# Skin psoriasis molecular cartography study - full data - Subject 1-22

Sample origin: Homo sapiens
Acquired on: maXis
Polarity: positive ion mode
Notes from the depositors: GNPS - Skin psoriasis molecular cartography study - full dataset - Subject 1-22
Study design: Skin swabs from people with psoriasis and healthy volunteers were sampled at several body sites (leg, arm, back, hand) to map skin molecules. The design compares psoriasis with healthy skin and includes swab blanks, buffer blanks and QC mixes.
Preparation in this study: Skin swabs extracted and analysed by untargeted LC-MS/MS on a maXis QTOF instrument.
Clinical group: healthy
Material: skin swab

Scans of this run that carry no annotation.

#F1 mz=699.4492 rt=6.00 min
207.1395/83; 215.1375/74; 227.0170/90; 289.1367/74; 367.2716/71; 400.2324/93; 437.1842/77; 466.0223/100; 513.3897/81; 697.3790/75

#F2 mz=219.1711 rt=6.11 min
193.1205/3; 196.9855/12; 203.0923/15; 203.1280/10; 219.1735/100

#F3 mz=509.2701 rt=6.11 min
115.0765/13; 184.0718/16; 199.1497/15; 241.1574/20; 276.1389/10; 340.2524/18; 429.3173/100; 430.3186/43; 431.2908/12; 453.3254/10

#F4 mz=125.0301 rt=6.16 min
124.0365/29; 124.0864/100; 124.8314/2; 125.0335/7; 125.0820/37

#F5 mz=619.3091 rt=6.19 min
227.9295/11; 287.9490/13; 349.9638/11; 351.9637/9; 393.9683/14; 413.9860/11; 477.9860/11; 540.0073/27; 558.0167/9; 619.3073/100

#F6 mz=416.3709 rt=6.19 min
137.0932/16; 141.1268/15; 177.0759/33; 244.8791/16; 297.2819/100; 298.2766/32; 320.2834/12; 397.3052/16; 414.3752/30; 414.4142/15

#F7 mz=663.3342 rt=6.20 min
187.0750/9; 229.0294/12; 295.1098/9; 461.2988/11; 474.3359/9; 543.3862/17; 551.3306/10; 587.3682/9; 645.3556/11; 663.3370/100

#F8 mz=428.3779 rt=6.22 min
309.2782/91; 310.2846/7; 428.3736/100

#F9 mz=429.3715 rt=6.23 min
166.1665/6; 309.2775/100; 310.2827/36

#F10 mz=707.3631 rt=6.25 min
136.0805/27; 168.1112/25; 201.0927/27; 274.2192/27; 363.0310/33; 461.2600/25; 517.3127/29; 705.3807/28; 705.4844/28; 707.3718/100

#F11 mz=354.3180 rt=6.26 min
97.0619/21; 115.0554/18; 131.0900/22; 137.0688/17; 159.0745/17; 265.0646/18; 331.3033/100; 331.6528/17; 332.3088/36; 354.3192/96

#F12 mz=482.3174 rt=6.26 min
97.0618/12; 133.0832/10; 135.0954/10; 182.1127/12; 235.1387/14; 262.1948/11; 273.2185/16; 283.2618/100; 284.2639/39; 355.1846/12

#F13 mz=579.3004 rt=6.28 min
136.0741/6; 211.0887/12; 301.1406/100; 302.1458/24; 314.2973/6; 346.0135/7; 391.2235/11; 576.3243/10; 577.3084/10; 577.3344/8

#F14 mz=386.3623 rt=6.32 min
237.1295/12; 280.2080/16; 281.0522/11; 284.2657/11; 297.2750/76; 298.2836/10; 322.2800/11; 324.3242/16; 325.3309/43; 386.3663/100

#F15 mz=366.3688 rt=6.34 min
177.1348/16; 194.1200/22; 253.1105/17; 275.2062/20; 280.9722/12; 324.3215/100; 330.2830/35; 349.1392/21; 364.1815/17; 366.3685/44

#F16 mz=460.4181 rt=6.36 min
101.0941/13; 133.1047/16; 245.2282/13; 267.1162/12; 317.2483/11; 339.1096/13; 394.1373/14; 421.2410/11; 458.2411/11; 460.4179/100

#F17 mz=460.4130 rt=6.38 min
176.0983/9; 187.0268/7; 236.1657/7; 256.1724/6; 270.3109/6; 329.1618/7; 363.0198/11; 396.2380/6; 433.1941/6; 460.4145/100

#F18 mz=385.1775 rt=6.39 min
153.0212/12; 178.0937/16; 200.0422/21; 258.0249/13; 297.2821/100; 323.2472/13; 324.3345/14; 369.2828/13; 383.2095/11; 385.1833/61

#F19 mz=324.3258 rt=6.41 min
97.0678/8; 123.0409/10; 171.1062/12; 197.0698/7; 211.1336/17; 283.1073/9; 285.2723/14; 289.1644/10; 303.2766/7; 324.3243/100

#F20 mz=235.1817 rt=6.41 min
124.0881/100

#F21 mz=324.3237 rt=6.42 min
180.0443/25; 235.0652/24; 241.0081/22; 245.0194/17; 265.1403/25; 266.2569/17; 283.2591/30; 306.1701/16; 321.1447/13; 324.3257/100

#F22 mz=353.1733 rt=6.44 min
75.0257/26; 95.0205/23; 131.0886/22; 167.1817/22; 311.2918/18; 313.2946/35; 331.2593/23; 331.3026/100; 333.3218/19; 353.1713/71

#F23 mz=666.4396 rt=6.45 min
184.0737/100; 186.0696/5; 279.1599/4; 383.1999/5; 421.2013/5

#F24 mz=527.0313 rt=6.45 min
161.1222/18; 182.0387/25; 192.1014/21; 269.1294/21; 383.1823/18; 444.3366/27; 452.9880/76; 454.9961/65; 456.0040/38; 527.0287/100

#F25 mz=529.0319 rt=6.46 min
97.1033/11; 177.1142/12; 204.0868/8; 452.9922/53; 453.9941/13; 454.9929/78; 455.9987/11; 456.9869/8; 527.0326/72; 529.0379/100

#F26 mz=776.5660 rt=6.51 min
109.0316/16; 176.0947/13; 178.1038/14; 228.1326/15; 233.1146/14; 259.2035/19; 265.1643/15; 441.2706/14; 641.3740/14; 776.5658/100

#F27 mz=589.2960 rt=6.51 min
105.0682/16; 227.1372/18; 281.2156/16; 383.3063/16; 386.2506/19; 401.2345/15; 469.3470/15; 553.3871/17; 587.4053/24; 589.2920/100

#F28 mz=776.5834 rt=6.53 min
118.0925/21; 177.1094/16; 283.1689/14; 327.9796/15; 373.1740/18; 379.1700/13; 450.1230/14; 512.3574/14; 624.3361/13; 776.5771/100

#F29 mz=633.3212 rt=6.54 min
99.0779/14; 125.0986/16; 221.1388/10; 253.1362/11; 333.2312/18; 513.3803/23; 553.4075/15; 569.1731/16; 631.3834/11; 633.3274/100

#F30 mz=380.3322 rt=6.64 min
95.0447/9; 133.0892/24; 151.0934/11; 195.1189/26; 259.1707/15; 277.9761/13; 355.1780/10; 363.3078/100; 364.3159/27; 378.1971/10

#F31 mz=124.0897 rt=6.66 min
123.0826/12; 124.0360/36; 124.0860/100; 124.1502/3

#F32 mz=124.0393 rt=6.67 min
123.0954/7; 124.0351/11; 124.0875/100

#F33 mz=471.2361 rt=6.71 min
195.1207/15; 232.0565/10; 258.0565/9; 261.1126/11; 262.9735/8; 392.3358/8; 413.2400/8; 469.2392/9; 469.3065/13; 471.2360/100

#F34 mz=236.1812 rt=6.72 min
219.1321/27; 219.2119/41; 236.1849/100

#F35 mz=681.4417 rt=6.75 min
171.0621/75; 177.1174/87; 184.0742/91; 191.1454/100; 209.0507/76; 349.2836/80; 451.3113/72; 459.2817/86; 627.4040/71; 679.4260/83

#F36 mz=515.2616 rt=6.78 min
158.9004/14; 224.1161/15; 241.2050/11; 249.1658/13; 321.1246/11; 398.2015/10; 411.3137/10; 479.3295/9; 513.3760/14; 515.2675/100

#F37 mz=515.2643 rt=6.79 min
142.9398/4; 151.0449/4; 165.0854/3; 177.0903/4; 217.1508/4; 217.1926/4; 243.1680/4; 411.3125/5; 513.3484/3; 515.2615/100

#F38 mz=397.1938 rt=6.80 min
115.0779/18; 179.1041/15; 185.0241/14; 263.2005/22; 307.6711/18; 374.2769/16; 378.3147/14; 395.3059/15; 395.3699/35; 397.1958/100

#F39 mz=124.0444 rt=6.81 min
123.0924/12; 124.0381/13; 124.0879/100; 124.3949/1

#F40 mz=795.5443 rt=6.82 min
195.1501/26; 241.2001/22; 313.1596/25; 346.3036/25; 385.3347/22; 399.2440/39; 626.4431/24; 792.4440/26; 792.4788/32; 795.5407/100

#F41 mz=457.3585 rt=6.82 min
103.0468/16; 104.0497/13; 159.0847/20; 165.1574/13; 223.1990/15; 261.1848/26; 270.2305/17; 271.1610/14; 316.1828/17; 457.3541/100

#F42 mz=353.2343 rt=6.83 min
99.1200/12; 127.1448/12; 135.1143/12; 173.1302/9; 179.1744/9; 245.2229/20; 313.3010/10; 331.3003/100; 349.3193/11; 351.2505/10

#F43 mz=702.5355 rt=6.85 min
199.0890/12; 253.1572/11; 309.1891/19; 371.1557/11; 373.2367/11; 397.1823/13; 457.3118/11; 558.3598/10; 560.3085/11; 702.5375/100

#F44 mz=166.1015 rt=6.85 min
124.0885/34; 125.0873/24; 148.0919/17; 166.0997/100

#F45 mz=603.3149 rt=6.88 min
347.2542/5; 397.2914/4; 437.2229/5; 439.3328/5; 483.3667/9; 523.3559/6; 523.4148/12; 565.3918/4; 583.0536/4; 603.3168/100

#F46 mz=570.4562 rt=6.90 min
106.0632/5; 133.0842/9; 271.2537/5; 291.2119/6; 315.2899/5; 316.2979/7; 364.9825/5; 553.4298/29; 554.4265/19; 570.4561/100

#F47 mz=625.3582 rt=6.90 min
227.9255/10; 393.9709/6; 413.9817/7; 539.9990/18; 541.0061/8; 545.4028/100; 546.4073/36; 547.3912/9; 622.0283/73; 623.0306/59

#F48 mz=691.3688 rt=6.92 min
124.9958/2; 133.0851/2; 209.0778/2; 451.3625/2; 571.4167/13; 572.4363/4; 611.4229/2; 611.4927/2; 689.4142/2; 691.3683/100

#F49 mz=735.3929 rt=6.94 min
99.0831/2; 117.0913/2; 313.0102/2; 331.0592/2; 615.4432/5; 616.4567/2; 634.4430/2; 635.4434/3; 655.5076/6; 735.3933/100

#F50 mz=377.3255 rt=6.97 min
82.9419/13; 89.0584/56; 139.1434/18; 195.1257/99; 227.2412/22; 271.2518/17; 377.3299/100

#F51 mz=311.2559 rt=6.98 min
108.0686/17; 122.0187/19; 135.1163/16; 162.1326/18; 181.0806/18; 241.2089/14; 264.9787/15; 293.2755/25; 309.0880/16; 311.2530/100

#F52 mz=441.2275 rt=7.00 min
123.0417/11; 183.1443/18; 215.1443/14; 230.1676/12; 338.3529/13; 351.3266/12; 404.1668/11; 421.3683/13; 439.2659/12; 441.2299/100

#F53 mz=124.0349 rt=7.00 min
108.0447/65; 124.0361/100

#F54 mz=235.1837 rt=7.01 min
86.0976/100; 87.0973/41; 108.9142/48; 168.0403/44; 193.9428/27; 194.9562/41

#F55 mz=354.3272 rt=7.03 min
99.0636/10; 245.2217/10; 263.2422/10; 283.1700/10; 295.2730/9; 310.0071/9; 313.3007/14; 317.1889/9; 331.3015/100; 332.3058/23

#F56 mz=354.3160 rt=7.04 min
77.0059/14; 99.0646/22; 145.1080/15; 211.0935/13; 313.2951/18; 331.3030/100; 332.3038/47; 336.2932/14; 349.3115/23; 354.3150/87

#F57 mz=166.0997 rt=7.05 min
120.0851/4; 124.0861/26; 125.1224/3; 162.0068/20; 166.0989/100

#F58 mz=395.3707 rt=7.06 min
97.1050/8; 109.1004/17; 145.0988/12; 146.1065/8; 157.1004/15; 201.1642/10; 270.2346/7; 295.1728/7; 307.1838/8; 395.3676/100

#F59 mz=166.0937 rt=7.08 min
123.0509/38; 124.0866/100; 125.0656/45

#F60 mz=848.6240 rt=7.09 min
133.0881/19; 175.0981/17; 211.0970/18; 287.9901/21; 307.1950/25; 519.3047/17; 675.9892/26; 793.5417/18; 808.0063/48; 848.6345/100

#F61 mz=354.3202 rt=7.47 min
99.0694/9; 109.0968/9; 131.0902/7; 147.0793/8; 313.2931/12; 331.3006/100; 332.3082/23; 333.3010/11; 349.3072/11; 354.3228/97

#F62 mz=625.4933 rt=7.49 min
89.0586/20; 117.0912/13; 177.1146/13; 343.3212/9; 415.2455/9; 559.0266/12; 622.0247/100; 623.0287/64; 623.4474/11; 625.4995/17

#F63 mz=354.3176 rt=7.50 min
95.0139/10; 313.2900/22; 314.2940/6; 331.3021/100; 332.3035/22; 354.3175/72

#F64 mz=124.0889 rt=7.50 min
123.0951/5; 124.0376/14; 124.0865/100

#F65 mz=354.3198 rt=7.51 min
78.0053/6; 96.0168/6; 121.0660/5; 219.7596/5; 239.2468/6; 313.2906/6; 331.3026/100; 332.3100/28; 349.3205/14; 354.3174/58

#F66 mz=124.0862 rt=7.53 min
107.0606/9; 124.0868/100

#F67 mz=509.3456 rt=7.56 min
97.0639/5; 133.0883/13; 177.1148/5; 213.1171/5; 225.2507/5; 283.1731/21; 493.4124/57; 494.4086/26; 507.3196/6; 509.3416/100

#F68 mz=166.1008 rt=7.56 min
124.0836/100; 125.0668/27; 151.0116/36

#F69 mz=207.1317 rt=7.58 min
124.0881/33; 165.1109/100; 166.0369/8; 166.0896/30; 166.1180/27

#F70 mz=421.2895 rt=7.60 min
87.0427/4; 99.1186/7; 133.0867/8; 147.0986/5; 177.1094/7; 195.1216/8; 405.3564/100; 406.3602/20; 419.3238/5; 421.2924/68

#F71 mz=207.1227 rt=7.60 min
150.0665/14; 165.1115/38; 207.1200/100

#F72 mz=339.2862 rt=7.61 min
165.1214/4; 167.1448/4; 191.1817/5; 212.7511/2; 303.3068/5; 321.0894/3; 335.0244/1; 337.1003/4; 337.3195/7; 339.2856/100

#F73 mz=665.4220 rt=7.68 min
115.0755/19; 145.1206/59; 172.0162/34; 477.3325/22; 505.4026/20; 554.0627/20; 649.5209/25; 662.4731/23; 663.4475/20; 665.4276/100

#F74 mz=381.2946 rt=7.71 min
225.1804/46; 239.1407/61; 277.2051/84; 361.2924/100

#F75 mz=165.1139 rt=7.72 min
124.0851/100; 165.1175/81

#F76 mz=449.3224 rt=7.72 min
187.1094/7; 187.1480/9; 203.1768/13; 227.1802/11; 371.2834/12; 375.3497/9; 397.2563/9; 431.3505/9; 447.3062/14; 449.3219/100

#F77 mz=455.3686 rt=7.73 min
165.0848/12; 187.1009/16; 210.1875/13; 313.2746/14; 320.0865/17; 339.1126/13; 414.2680/12; 438.3392/13; 453.3987/11; 455.3657/100

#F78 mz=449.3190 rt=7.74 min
127.1111/10; 151.1072/14; 233.2236/12; 381.2864/15; 391.1721/10; 417.3732/11; 430.0815/10; 430.3618/11; 447.3081/16; 449.3253/100

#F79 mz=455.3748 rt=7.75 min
199.1335/15; 239.1202/12; 323.1413/10; 367.2954/16; 383.3195/19; 412.1649/10; 427.3503/10; 431.3902/11; 440.3743/17; 455.3727/100

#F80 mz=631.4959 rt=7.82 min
115.0777/17; 189.1101/27; 189.1667/29; 205.1894/22; 316.2650/16; 424.2958/17; 425.3768/100; 426.3876/18; 427.3685/17; 443.3821/27

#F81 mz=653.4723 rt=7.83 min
139.0375/21; 173.1344/21; 211.0958/32; 227.1279/17; 251.1672/16; 257.1465/16; 481.3462/19; 525.3172/18; 651.4518/25; 653.4729/100

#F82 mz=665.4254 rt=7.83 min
221.1499/5; 223.1314/4; 227.1226/5; 308.1575/4; 477.3195/4; 505.3423/7; 529.3421/4; 643.5876/4; 663.4121/11; 665.4218/100

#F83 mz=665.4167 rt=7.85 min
133.0821/15; 175.1361/11; 189.1116/7; 213.1268/7; 332.3428/6; 385.2481/14; 409.1921/10; 643.5745/8; 663.4581/13; 665.4205/100

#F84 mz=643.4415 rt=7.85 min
123.0768/48; 133.0874/30; 227.1230/43; 313.2764/30; 319.1956/36; 387.2002/100; 391.3151/31; 483.3736/64; 625.4267/40; 641.4499/40

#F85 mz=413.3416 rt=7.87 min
111.1140/44; 161.1279/41; 173.1315/59; 175.0173/44; 245.2253/43; 255.2311/45; 275.2748/84; 276.2760/60; 357.1095/44; 411.3122/100

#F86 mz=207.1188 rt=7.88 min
148.0885/25; 149.0856/7; 150.0725/12; 165.1140/27; 166.0982/11; 177.0899/7; 207.1226/100

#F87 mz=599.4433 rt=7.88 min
99.0474/22; 101.0723/27; 167.1180/22; 186.1194/20; 231.1729/21; 313.2729/36; 454.3365/27; 457.2505/20; 579.2924/21; 599.4467/100

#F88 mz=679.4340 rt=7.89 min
163.1525/66; 189.1128/65; 233.0852/73; 253.1805/56; 395.2034/72; 481.3786/76; 623.5024/100; 663.4725/70; 677.4238/82; 677.4683/60

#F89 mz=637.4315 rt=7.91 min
145.1019/11; 177.0858/13; 183.0578/12; 190.0650/11; 215.0643/12; 263.2368/14; 447.3182/13; 460.3617/15; 635.4505/27; 637.4295/100

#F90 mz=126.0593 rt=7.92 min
125.0830/43; 125.1053/15; 126.0652/100; 126.0916/16

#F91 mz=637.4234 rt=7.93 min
109.1017/11; 159.0299/14; 260.0978/13; 307.2715/15; 321.2310/13; 381.1952/21; 451.3161/13; 635.1309/22; 635.4187/24; 637.4269/100

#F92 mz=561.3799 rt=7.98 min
99.0438/6; 113.0627/5; 136.0865/6; 157.1274/5; 171.0751/6; 249.1108/12; 263.1628/6; 293.1714/7; 559.4189/7; 561.3746/100

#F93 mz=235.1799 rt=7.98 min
86.0981/12; 151.0110/9; 175.0881/9; 235.1777/100

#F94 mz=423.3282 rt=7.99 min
110.1035/96; 121.1032/94; 181.0957/83; 263.2366/76; 325.2920/54; 331.1702/67; 404.3611/79; 407.1588/92; 407.3731/81; 421.2424/100

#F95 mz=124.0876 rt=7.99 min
123.0918/1; 123.8232/1; 124.0364/11; 124.0869/100; 124.2570/1

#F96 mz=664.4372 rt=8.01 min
89.0578/23; 177.1126/37; 265.1393/16; 333.2109/14; 377.2169/15; 471.3360/26; 643.5862/23; 661.9590/48; 662.4749/25; 664.4418/100

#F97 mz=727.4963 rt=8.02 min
115.0764/36; 117.0911/67; 175.1299/29; 207.1522/33; 245.1405/51; 452.2365/26; 453.2491/100; 471.2589/59; 475.2295/27; 555.3586/31

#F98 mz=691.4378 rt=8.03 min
157.1240/3; 209.0799/8; 227.1285/5; 425.3048/4; 435.1947/4; 503.3491/6; 505.3334/4; 689.4365/8; 689.4904/8; 691.4437/100

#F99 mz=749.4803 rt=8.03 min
115.0761/8; 161.1194/8; 176.1402/8; 211.0978/11; 233.1769/17; 245.1367/7; 267.1187/9; 268.1207/9; 322.1326/9; 749.4841/100

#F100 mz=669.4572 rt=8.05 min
109.1010/17; 189.1112/35; 227.1279/100; 245.1381/16; 397.2247/36; 413.2202/21; 415.2411/54; 481.3616/20; 483.3654/44; 653.4612/36
